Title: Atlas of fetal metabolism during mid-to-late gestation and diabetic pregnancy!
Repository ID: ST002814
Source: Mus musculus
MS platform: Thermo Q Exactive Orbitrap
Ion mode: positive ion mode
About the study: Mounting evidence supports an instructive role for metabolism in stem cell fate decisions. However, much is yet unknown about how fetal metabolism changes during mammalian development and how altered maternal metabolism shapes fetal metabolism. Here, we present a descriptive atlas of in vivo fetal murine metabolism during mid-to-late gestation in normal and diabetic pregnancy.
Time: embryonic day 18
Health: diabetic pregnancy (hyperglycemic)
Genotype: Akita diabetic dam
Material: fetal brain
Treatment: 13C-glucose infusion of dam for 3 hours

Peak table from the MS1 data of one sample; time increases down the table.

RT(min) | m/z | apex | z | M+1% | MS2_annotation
1.92 | 152.128 | 6.1e5 | - | - |
1.92 | 190.143 | 5.3e5 | - | - |
1.92 | 165.112 | 4.0e5 | - | - |
1.92 | 170.153 | 3.2e5 | - | - |
1.92 | 182.138 | 3.1e5 | - | - |
1.97 | 192.159 | 4.5e7 | 1 | 10 | Triisopropanolamine, C9H21NO3 [M+H]+
1.97 | 256.174 | 1.4e6 | - | - |
1.97 | 239.148 | 8.6e5 | - | - |
1.97 | 143.106 | 7.9e5 | - | - |
1.97 | 174.148 | 7.5e5 | - | - |
1.97 | 167.106 | 6.3e5 | - | - |
1.97 | 185.117 | 6.2e5 | - | - |
1.97 | 215.175 | 4.6e5 | - | - |
2.02 | 201.159 | 2.6e7 | 1 | 10 |
2.02 | 256.130 | 2.6e6 | 1 | 9 |
2.02 | 184.133 | 2.0e6 | 1 | 7 |
2.02 | 247.166 | 1.5e6 | 1 | 13 |
2.02 | 195.122 | 7.5e5 | - | - |
2.02 | 239.138 | 6.5e5 | 1 | 11 | C12H19N2O3+
2.02 | 156.138 | 5.3e5 | - | - |
2.02 | 202.143 | 3.5e5 | - | - |
2.02 | 310.221 | 2.9e5 | - | - |
2.02 | 160.133 | 2.9e5 | - | - |
2.02 | 204.122 | 2.8e5 | - | - | C9H18NO4+
2.02 | 174.112 | 2.5e5 | - | - |
2.02 | 138.127 | 2.2e5 | - | - |
2.02 | 192.128 | 2.0e5 | - | - |
2.07 | 385.341 | 6.4e5 | 1 | 23 |
2.07 | 282.147 | 3.8e5 | - | - |
2.07 | 342.310 | 3.6e5 | - | - |
2.07 | 114.091 | 2.6e5 | - | - | C6H12NO+
2.13 | 118.086 | 9.8e5 | - | - |
2.13 | 313.320 | 3.5e5 | 1 | 23 |
2.13 | 190.107 | 3.5e5 | - | - | C8H16NO4+
2.13 | 192.068 | 2.8e5 | - | - |
2.13 | 282.335 | 2.3e5 | - | - |
2.18 | 198.052 | 1.4e6 | 1 | 6 |
2.18 | 181.025 | 8.5e5 | 1 | 5 |
2.18 | 188.128 | 3.9e5 | - | - |
2.23 | 234.076 | 8.6e5 | - | - |
2.23 | 174.021 | 2.5e5 | 1 | 11 |
2.23 | 222.052 | 2.4e5 | - | - |
2.34 | 298.096 | 2.1e6 | 1 | 13 | 5'-methylthioadenosine, C11H15N5O3S [M+H]+
2.39 | 118.086 | 8.2e5 | - | - |
2.45 | 148.042 | 5.2e5 | 1 | 7 |
2.55 | 123.055 | 6.1e6 | 1 | 6 | C6H6N2O [M+H]+
2.65 | 153.065 | 1.7e6 | 1 | 8 | C7H8N2O2 [M+H]+
2.65 | 246.169 | 2.1e5 | 1 | 13 |
2.71 | 146.027 | 5.2e5 | 1 | 7 | C5H8NO2S+
2.71 | 250.093 | 3.6e5 | 1 | 12 |
3.08 | 232.154 | 1.5e6 | 1 | 18 | C11H22NO4+
3.13 | 283.103 | 3.0e5 | 1 | 11 |
3.13 | 151.061 | 2.2e5 | 1 | 7 |
3.24 | 242.099 | 1.7e6 | 1 | 9 | pantothenic acid, C9H17NO5 [M+Na]+
3.24 | 221.120 | 1.6e6 | - | - |
3.35 | 134.027 | 5.1e5 | 1 | 5 |
3.40 | 268.103 | 1.8e6 | 1 | 12 | C10H14N5O4+
3.40 | 202.107 | 2.5e5 | 1 | 12 | C9H16NO4+
3.45 | 220.117 | 1.6e7 | - | - | pantothenic acid, C9H17NO5 [M+H]+
3.51 | 323.180 | 2.6e5 | 1 | 14 |
3.56 | 258.107 | 2.6e5 | 1 | 13 |
3.61 | 245.149 | 2.1e5 | 1 | 12 |
3.67 | 136.061 | 1.2e6 | 1 | 6 |
3.67 | 132.065 | 7.4e5 | 1 | 7 | C5H10NO3+
3.67 | 168.032 | 2.8e5 | 1 | 6 |
3.77 | 218.138 | 5.1e5 | - | - |
3.88 | 114.066 | 6.1e6 | 1 | 4 |
3.88 | 141.065 | 1.4e6 | 1 | 7 | C6H9N2O2+
3.88 | 166.073 | 9.8e5 | 1 | 8 |
3.88 | 118.086 | 7.6e5 | - | - |
3.93 | 158.117 | 1.7e6 | 1 | 8 | C8H16NO2+
3.93 | 166.028 | 2.8e5 | 1 | 10 |
3.93 | 229.154 | 2.3e5 | 1 | 12 |
3.99 | 166.086 | 2.9e7 | 1 | 10 | C9H12NO2+
3.99 | 120.081 | 3.2e6 | 1 | 8 | C8H10N+
3.99 | 241.154 | 5.1e5 | 1 | 14 | C12H21N2O3+
3.99 | 377.172 | 4.4e5 | 1 | 18 |
4.04 | 118.086 | 7.7e5 | - | - |
4.04 | 226.081 | 3.9e5 | 1 | 9 |
4.04 | 166.143 | 2.5e5 | 1 | 9 |
4.04 | 166.063 | 2.0e5 | 1 | 16 |
4.09 | 298.113 | 5.2e5 | 1 | 13 |
4.09 | 137.080 | 5.0e5 | 1 | 6 |
4.20 | 137.080 | 7.0e5 | 1 | 4 |
4.20 | 154.107 | 2.4e5 | - | - |
4.25 | 302.123 | 7.6e5 | 1 | 15 |
4.30 | 88.076 | 7.4e5 | 1 | 4 |
4.30 | 240.108 | 6.5e5 | 1 | 10 |
4.35 | 137.045 | 1.2e7 | 1 | 7 |
4.35 | 228.097 | 4.3e5 | 1 | 11 |
4.41 | 268.139 | 2.9e6 | 1 | 13 |
4.41 | 219.097 | 7.2e5 | 1 | 23 |
4.41 | 112.051 | 3.8e5 | 1 | 5 |
4.41 | 343.188 | 3.5e5 | 1 | 12 |
4.41 | 262.164 | 2.8e5 | 1 | 14 |
4.41 | 76.076 | 2.2e5 | - | - |
4.41 | 132.084 | 2.2e5 | - | - |
4.41 | 222.107 | 2.0e5 | 1 | 16 |
4.46 | 132.102 | 2.9e7 | 1 | 7 | C6H14NO2+
4.46 | 144.101 | 3.7e6 | 1 | 8 | C7H14NO2+
4.46 | 162.076 | 1.7e6 | 1 | 18 | Glutamic acid gamma methyl ester, C6H11NO4 [M+H]+
4.46 | 209.091 | 1.6e6 | 1 | 10 | Kynurenine, C10H12N2O3 [M+H]+
4.46 | 86.097 | 9.1e5 | - | - |
4.52 | 159.027 | 7.1e5 | 1 | 7 |
4.57 | 76.076 | 2.5e5 | - | - |
4.57 | 175.001 | 2.3e5 | 1 | 7 |
4.62 | 204.122 | 2.5e7 | 1 | 14 | C9H18NO4+
4.62 | 121.072 | 4.8e6 | 1 | 4 |
4.62 | 119.089 | 3.5e5 | - | - |
4.67 | 132.096 | 2.2e5 | - | - |
4.72 | 86.097 | 1.0e6 | 1 | 6 |
4.72 | 132.141 | 2.9e5 | 1 | 8 |
4.72 | 132.086 | 2.3e5 | - | - |
4.78 | 133.031 | 1.3e6 | 1 | 9 |
4.78 | 286.096 | 6.0e5 | 1 | 9 |
4.78 | 130.086 | 3.4e5 | - | - |
4.78 | 118.071 | 2.9e5 | - | - |
4.78 | 211.068 | 2.4e5 | 1 | 11 |
4.83 | 189.086 | 8.4e5 | 1 | 11 | Aceglutamide, C7H12N2O4 [M+H]+
4.83 | 118.120 | 4.4e5 | 1 | 6 |
4.83 | 118.082 | 3.0e5 | - | - |
4.83 | 150.106 | 2.6e5 | - | - |
4.88 | 118.086 | 4.2e7 | 1 | 0 | C5H12NO2+
4.88 | 150.058 | 2.5e7 | 1 | 0 | Methionine, C5H11NO2S [M+H]+
4.88 | 119.089 | 2.2e6 | 1 | 2 |
4.88 | 151.061 | 1.6e6 | 1 | 2 |
4.88 | 291.069 | 4.3e5 | 1 | 14 |
4.88 | 104.053 | 3.1e5 | - | - |
4.88 | 361.144 | 2.9e5 | 1 | 16 |
4.93 | 248.148 | 8.4e5 | 1 | 18 | CAR 4:0;O, C11H21NO5 [M+H]+
4.93 | 118.082 | 2.6e5 | - | - |
4.93 | 118.074 | 2.1e5 | - | - |
4.98 | 227.078 | 4.9e5 | 1 | 12 |
4.98 | 118.090 | 2.2e5 | - | - |
5.03 | 269.087 | 9.8e5 | 1 | 13 |
5.03 | 409.185 | 6.0e5 | 1 | 24 |
5.03 | 473.176 | 5.3e5 | 1 | 26 |
5.03 | 146.060 | 2.9e5 | 1 | 8 |
5.09 | 205.096 | 1.1e7 | 1 | 12 | C11H13N2O2+
5.09 | 188.070 | 4.0e6 | 1 | 11 |
5.09 | 416.183 | 5.2e5 | 1 | 20 |
5.09 | 148.060 | 3.8e5 | 1 | 7 |
5.09 | 118.099 | 2.4e5 | - | - |
5.09 | 118.053 | 2.2e5 | - | - |
5.14 | 139.050 | 1.1e6 | 1 | 8 |
5.14 | 157.060 | 3.6e5 | 1 | 6 |
5.19 | 138.055 | 4.8e6 | 1 | 7 |
5.19 | 405.140 | 1.6e6 | 1 | 17 |
5.19 | 350.102 | 7.6e5 | 1 | 12 |
5.19 | 332.145 | 6.4e5 | 1 | 13 |
5.24 | 201.052 | 7.5e6 | 1 | 6 |
5.24 | 304.114 | 7.1e5 | 1 | 9 |
5.24 | 423.077 | 5.4e5 | 1 | 10 |
5.24 | 401.096 | 5.4e5 | 1 | 11 |
5.24 | 218.078 | 4.6e5 | 1 | 6 |
5.24 | 434.120 | 3.4e5 | 1 | 14 |
5.24 | 315.157 | 3.0e5 | 1 | 12 |
5.30 | 223.033 | 1.1e6 | 1 | 5 |
5.30 | 194.048 | 2.6e5 | 1 | 11 |
5.35 | 444.136 | 6.2e5 | 1 | 18 |
5.35 | 134.117 | 5.0e5 | - | - |
5.35 | 455.179 | 3.5e5 | 1 | 17 |
5.35 | 127.050 | 3.2e5 | - | - |
5.35 | 224.112 | 2.0e5 | 1 | 10 |
5.40 | 244.092 | 5.3e6 | 1 | 9 |
5.40 | 148.096 | 1.8e6 | 1 | 6 | C6H14NO3+
5.40 | 112.051 | 1.4e6 | 1 | 5 |
5.40 | 318.130 | 1.1e6 | 1 | 10 |
5.40 | 175.071 | 3.9e5 | 1 | 10 |
5.45 | 104.071 | 1.6e6 | - | - |
5.45 | 487.176 | 1.3e6 | 1 | 21 |
5.45 | 72.081 | 6.8e5 | 1 | 5 |
5.45 | 330.130 | 4.8e5 | 1 | 11 |
5.45 | 127.050 | 4.6e5 | 1 | 6 |
5.50 | 118.071 | 2.3e5 | - | - |
5.55 | 119.089 | 1.3e6 | 1 | 7 |
5.55 | 329.173 | 4.0e5 | 1 | 11 |
5.55 | 373.170 | 3.6e5 | 1 | 16 |
5.55 | 118.120 | 2.2e5 | - | - |
5.55 | 266.074 | 2.0e5 | 1 | 10 |
5.61 | 341.173 | 9.7e5 | 1 | 14 |
5.61 | 282.118 | 8.8e5 | 1 | 12 |
5.61 | 173.092 | 3.2e5 | 1 | 10 |
5.61 | 118.101 | 2.7e5 | 1 | 5 |
5.61 | 84.081 | 2.7e5 | - | - |
5.61 | 267.058 | 2.5e5 | 1 | 13 |
5.61 | 118.073 | 2.4e5 | - | - |
5.61 | 130.070 | 2.3e5 | 1 | 8 |
5.61 | 130.125 | 2.0e5 | 1 | 9 |
5.66 | 130.086 | 2.3e7 | 1 | 0 | C6H12NO2+
5.66 | 170.092 | 4.4e6 | 1 | 8 | C7H12N3O2+
5.66 | 131.089 | 2.0e6 | 1 | 3 |
5.66 | 152.056 | 3.2e5 | 1 | 5 |
5.77 | 116.084 | 8.4e5 | 1 | 12 |
5.77 | 166.072 | 2.3e5 | 1 | 11 |
5.82 | 116.070 | 1.3e8 | 1 | 13 |
5.82 | 117.074 | 1.2e7 | 1 | 3 |
5.82 | 245.148 | 2.6e5 | 1 | 16 |
5.87 | 133.060 | 8.3e5 | 1 | 4 |
5.87 | 189.123 | 4.3e5 | 1 | 9 |
5.87 | 116.064 | 3.9e5 | 1 | 9 |
5.87 | 165.054 | 2.7e5 | 1 | 12 |
5.87 | 248.123 | 2.5e5 | 1 | 11 |
5.87 | 116.061 | 2.3e5 | 1 | 15 |
5.92 | 116.070 | 1.8e8 | 1 | 9 |
5.92 | 231.133 | 3.8e6 | 1 | 18 | C10H19N2O4+
5.92 | 327.157 | 2.2e6 | 1 | 16 |
5.92 | 70.066 | 1.2e6 | 1 | 10 |
5.92 | 117.068 | 6.8e5 | - | - |
5.92 | 120.084 | 6.8e5 | 1 | 11 |
5.92 | 138.052 | 6.3e5 | - | - |
5.92 | 250.050 | 2.2e5 | - | - |
5.97 | 182.081 | 6.7e6 | 1 | 9 | Tyrosine, C9H11NO3 [M+H]+
5.97 | 116.057 | 2.2e6 | 1 | 5 |
5.97 | 116.074 | 1.8e6 | - | - |
5.97 | 116.075 | 1.2e6 | - | - |
5.97 | 136.075 | 6.5e5 | 1 | 7 | C8H10NO+
5.97 | 116.077 | 5.4e5 | - | - |
5.97 | 116.087 | 4.8e5 | 1 | 8 |
5.97 | 231.169 | 2.4e5 | 1 | 16 |
5.97 | 350.100 | 2.0e5 | 1 | 15 |
6.03 | 116.084 | 1.9e6 | 1 | 11 |
6.03 | 116.104 | 1.7e6 | 1 | 9 |
6.03 | 165.054 | 4.6e5 | 1 | 7 |
6.03 | 229.154 | 2.3e5 | 1 | 16 |
6.08 | 162.112 | 2.4e7 | - | - |
6.08 | 116.056 | 1.3e6 | 1 | 15 |
6.08 | 117.068 | 5.0e5 | - | - |
6.08 | 161.092 | 3.2e5 | - | - |
6.13 | 116.070 | 1.4e8 | 1 | 0 |
6.13 | 146.117 | 2.1e6 | - | - | C7H16NO2+
6.13 | 146.081 | 9.7e5 | 1 | 9 | C6H12NO3+
6.13 | 166.053 | 7.1e5 | - | - |
6.18 | 143.081 | 1.1e6 | 1 | 8 |
6.18 | 162.057 | 6.1e5 | 1 | 10 |
6.18 | 162.106 | 5.9e5 | - | - |
6.18 | 162.165 | 4.3e5 | - | - |
6.24 | 122.081 | 2.6e6 | 1 | 3 |
6.24 | 162.058 | 8.4e5 | 1 | 7 |
6.24 | 197.089 | 4.4e5 | 1 | 7 |
6.24 | 203.138 | 3.1e5 | 1 | 10 |
6.24 | 333.167 | 3.1e5 | 1 | 18 |
6.24 | 163.109 | 3.0e5 | - | - |
6.24 | 162.103 | 2.2e5 | - | - |
6.29 | 162.112 | 9.1e7 | 1 | 8 | C7H16NO3+
6.29 | 160.133 | 3.2e7 | 1 | 9 |
6.29 | 385.127 | 7.4e5 | 1 | 16 | C14H20N6O5S [M+H]+
6.29 | 147.120 | 4.7e5 | - | - |
6.34 | 175.107 | 7.2e6 | 1 | 8 |
6.34 | 146.117 | 6.7e6 | 1 | 0 | C7H16NO2+
6.39 | 162.088 | 6.6e5 | 1 | 10 |
6.39 | 247.057 | 5.8e5 | 1 | 7 |
6.44 | 104.071 | 2.7e6 | 1 | 4 |
6.49 | 259.091 | 2.6e6 | 1 | 11 | C10H15N2O6+
6.49 | 284.133 | 6.2e5 | 1 | 11 |
6.49 | 203.052 | 4.5e5 | 1 | 15 |
6.49 | 180.086 | 2.2e5 | 1 | 15 |
6.54 | 322.105 | 2.7e5 | 1 | 12 |
6.54 | 192.050 | 2.1e5 | - | - |
6.60 | 349.116 | 3.3e6 | 1 | 13 | C12H21N4O6S+
6.60 | 132.065 | 2.9e5 | - | - |
6.65 | 134.081 | 1.0e6 | 1 | 6 |
6.65 | 315.157 | 2.9e5 | 1 | 12 |
6.65 | 241.128 | 2.5e5 | 1 | 14 |
6.65 | 252.107 | 2.3e5 | - | - |
6.70 | 229.117 | 1.6e6 | - | - |
6.70 | 205.068 | 1.1e6 | 1 | 13 |
6.70 | 120.079 | 3.3e5 | 1 | 9 |
6.70 | 282.117 | 3.2e5 | 1 | 24 |
6.75 | 310.112 | 6.7e5 | 1 | 16 |
6.75 | 148.096 | 6.5e5 | 1 | 6 |
6.75 | 120.100 | 5.0e5 | 1 | 5 |
6.75 | 194.084 | 5.0e5 | 1 | 8 |
6.75 | 429.170 | 2.4e5 | 1 | 23 |
6.75 | 212.177 | 2.1e5 | - | - |
6.80 | 120.065 | 5.3e7 | 1 | 0 | C4H10NO3+
6.80 | 212.094 | 2.7e7 | 1 | 7 | C7H18NO4S+
6.80 | 191.102 | 3.4e6 | 1 | 7 |
6.80 | 102.055 | 3.1e6 | 1 | 4 |
6.80 | 121.069 | 2.3e6 | 1 | 2 |
6.80 | 74.060 | 1.0e6 | 1 | 3 |
6.80 | 331.152 | 8.1e5 | 1 | 15 |
6.80 | 276.190 | 7.6e5 | 1 | 12 | C12H26N3O4+
6.80 | 332.094 | 4.0e5 | 1 | 13 |
6.80 | 142.047 | 3.3e5 | - | - |
6.85 | 263.073 | 8.2e5 | 1 | 11 |
6.91 | 266.122 | 6.5e5 | - | - |
6.91 | 120.051 | 4.6e5 | - | - |
6.91 | 120.081 | 2.8e5 | 1 | 11 |
6.91 | 267.126 | 2.1e5 | - | - |
6.96 | 170.057 | 9.4e5 | - | - |
6.96 | 495.107 | 3.1e5 | - | - |
7.01 | 132.065 | 1.1e7 | 1 | 6 |
7.01 | 245.079 | 1.3e6 | 1 | 6 |
7.01 | 258.068 | 5.7e5 | - | - |
7.01 | 174.087 | 4.4e5 | - | - |
7.01 | 336.086 | 3.9e5 | - | - |
7.01 | 309.128 | 2.5e5 | - | - |
7.06 | 362.082 | 1.4e6 | - | - |
7.06 | 258.000 | 1.2e6 | 1 | 9 |
7.06 | 258.215 | 6.8e5 | - | - |
7.06 | 361.086 | 3.4e5 | - | - |
7.06 | 184.073 | 2.8e5 | - | - | C5H15NO4P [M]+
7.06 | 231.144 | 2.5e5 | - | - |
7.06 | 343.152 | 2.2e5 | 1 | 19 |
7.11 | 258.109 | 1.9e8 | 1 | 9 | C8H21NO6P+
7.11 | 108.011 | 2.8e6 | - | - |
7.11 | 284.105 | 1.1e6 | - | - |
7.11 | 262.102 | 8.2e5 | - | - |
7.11 | 167.048 | 8.2e5 | - | - |
7.11 | 125.985 | 7.3e5 | - | - |
7.11 | 148.003 | 6.5e5 | - | - |
7.11 | 259.107 | 6.1e5 | - | - |
7.11 | 126.005 | 4.9e5 | - | - |
7.11 | 124.999 | 3.7e5 | - | - |
7.11 | 283.109 | 2.6e5 | - | - |
7.11 | 104.107 | 2.4e5 | - | - |
7.11 | 643.104 | 2.3e5 | - | - |
7.16 | 126.022 | 8.8e7 | 1 | 2 |
7.16 | 251.036 | 2.6e7 | 1 | 3 | C4H15N2O6S2+
7.16 | 143.048 | 7.1e6 | 1 | 1 |
7.16 | 376.050 | 5.0e6 | 1 | 6 |
7.16 | 501.064 | 2.4e6 | 1 | 11 |
7.16 | 626.078 | 1.6e6 | 1 | 17 |
7.16 | 518.090 | 1.3e6 | 1 | 10 |
7.16 | 393.076 | 1.1e6 | - | - |
7.16 | 258.221 | 9.2e5 | - | - |
7.16 | 127.021 | 7.5e5 | - | - |
7.16 | 258.123 | 7.4e5 | - | - |
7.16 | 257.079 | 3.7e5 | - | - |
7.16 | 257.994 | 2.4e5 | - | - |
7.16 | 876.105 | 2.1e5 | - | - |
7.21 | 215.069 | 5.8e6 | 1 | 12 |
7.21 | 132.071 | 4.9e6 | - | - |
7.21 | 389.178 | 4.3e6 | 1 | 11 |
7.21 | 132.067 | 1.8e6 | - | - |
7.21 | 93.065 | 1.8e6 | - | - |
7.21 | 218.079 | 1.5e6 | - | - |
7.21 | 465.097 | 1.2e6 | 1 | 21 |
7.21 | 343.163 | 8.9e5 | - | - |
7.21 | 125.984 | 7.9e5 | - | - |
7.21 | 590.111 | 5.8e5 | - | - |
7.21 | 126.026 | 3.6e5 | - | - |
7.21 | 127.019 | 2.8e5 | - | - |
7.25 | 90.055 | 8.7e6 | 1 | 10 |
7.25 | 132.071 | 6.2e6 | - | - |
7.25 | 130.050 | 3.7e6 | - | - |
7.25 | 132.034 | 2.8e6 | - | - |
7.25 | 126.037 | 7.6e5 | - | - |
7.25 | 468.107 | 3.0e5 | - | - |
7.30 | 132.117 | 1.0e7 | 1 | 5 |
7.30 | 132.093 | 9.8e6 | 1 | 5 |
7.30 | 132.071 | 8.0e6 | - | - |
7.30 | 132.080 | 5.0e6 | - | - |
7.30 | 132.083 | 2.8e6 | - | - |
7.30 | 132.055 | 2.6e6 | - | - |
7.30 | 132.089 | 1.7e6 | - | - |
7.30 | 87.079 | 4.4e5 | - | - |
7.30 | 72.056 | 4.3e5 | - | - |
7.30 | 272.090 | 3.0e5 | - | - |
7.30 | 257.090 | 2.6e5 | - | - |
7.30 | 522.118 | 2.3e5 | - | - |
7.35 | 132.076 | 1.1e9 | 1 | 0 | C4H10N3O2+
7.35 | 133.080 | 5.1e7 | 1 | 2 |
7.35 | 263.145 | 3.0e7 | 1 | 7 | C8H19N6O4+
7.35 | 133.073 | 1.2e7 | 1 | 5 |
7.35 | 264.142 | 5.4e5 | - | - |
7.35 | 789.126 | 2.5e5 | - | - |
7.40 | 132.092 | 1.1e7 | 1 | 3 |
7.40 | 132.036 | 1.0e7 | 1 | 5 |
7.40 | 132.060 | 1.0e7 | 1 | 4 |
7.40 | 132.071 | 7.9e6 | - | - |
7.40 | 348.069 | 4.5e6 | 1 | 13 |
7.40 | 132.097 | 2.4e6 | 1 | 14 |
7.40 | 114.066 | 1.8e6 | - | - |
7.40 | 278.145 | 7.1e5 | 1 | 25 |
7.40 | 147.095 | 4.3e5 | - | - |
7.40 | 147.028 | 4.3e5 | - | - |
7.45 | 132.059 | 8.6e6 | 1 | 5 |
7.45 | 132.116 | 7.8e6 | - | - |
7.45 | 664.114 | 2.5e6 | 1 | 30 |
7.45 | 132.086 | 1.8e6 | - | - |
7.45 | 110.027 | 1.1e6 | - | - |
7.45 | 332.560 | 8.8e5 | 2 | 38 |
7.45 | 151.089 | 6.1e5 | - | - |
7.45 | 230.095 | 4.3e5 | - | - |
7.45 | 217.129 | 3.3e5 | - | - |
7.50 | 130.050 | 9.1e6 | 1 | 17 |
7.50 | 150.086 | 2.5e6 | - | - |
7.50 | 133.060 | 2.5e6 | 1 | 11 |
7.50 | 132.088 | 1.2e6 | - | - |
7.50 | 147.123 | 6.1e5 | - | - |
7.50 | 147.057 | 5.9e5 | - | - |
7.50 | 147.070 | 4.8e5 | - | - |
7.50 | 84.045 | 3.0e5 | - | - |
7.50 | 129.066 | 2.2e5 | - | - |
7.55 | 147.076 | 6.4e7 | 1 | 15 | C5H10N2O3 [M+H]+
7.55 | 132.061 | 5.9e6 | - | - |
7.55 | 148.073 | 6.0e5 | - | - |
7.55 | 293.144 | 4.6e5 | - | - | C10H21N4O6+
